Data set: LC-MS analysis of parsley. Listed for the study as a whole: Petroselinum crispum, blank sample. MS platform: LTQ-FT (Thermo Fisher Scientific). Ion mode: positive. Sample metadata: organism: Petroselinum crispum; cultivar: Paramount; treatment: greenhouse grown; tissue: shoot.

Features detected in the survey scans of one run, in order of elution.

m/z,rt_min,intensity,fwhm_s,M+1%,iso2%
471.130,45.72,3.3e4,9,-,-
839.162,45.72,2.9e4,45,-,-
530.187,45.72,2.8e4,16,-,-
1353.397,45.72,2.7e4,11,-,-
289.092,45.75,1.2e5,13,14,-
271.081,45.75,8.8e4,13,-,-
613.863,45.75,6.4e4,13,121,-
1124.115,45.75,4.7e4,43,-,-
1120.611,45.75,4.7e4,45,-,-
552.483,45.75,4.2e4,22,-,-
1122.360,45.75,4.0e4,30,-,-
1127.641,45.75,4.0e4,32,-,-
595.188,45.75,3.7e4,15,-,-
518.838,45.75,3.5e4,37,-,-
409.248,45.75,3.4e4,16,-,-
441.989,45.75,3.2e4,24,-,-
341.138,45.75,3.2e4,11,-,-
615.795,45.75,3.0e4,35,-,-
789.247,45.75,2.8e4,9,-,-
817.266,45.75,2.8e4,9,-,-
674.484,45.75,2.7e4,37,-,-
502.259,45.75,2.6e4,20,-,-
249.059,45.75,2.6e4,26,-,-
555.278,45.78,1.3e5,15,23,-
629.357,45.78,5.6e4,13,-,-
526.181,45.78,5.4e4,47,-,-
613.876,45.78,4.9e4,18,-,-
436.218,45.78,4.4e4,34,-,-
480.431,45.78,4.4e4,21,-,-
525.231,45.78,4.3e4,16,-,-
577.177,45.78,3.8e4,13,-,-
1125.876,45.78,3.4e4,30,-,-
552.491,45.78,3.1e4,35,-,-
493.132,45.78,3.0e4,13,-,-
532.333,45.78,2.9e4,19,-,-
518.464,45.78,2.9e4,41,-,-
845.080,45.78,2.9e4,35,-,-
841.125,45.78,2.8e4,32,-,-
665.283,45.81,9.9e4,15,44,-
617.321,45.81,8.6e4,13,-,-
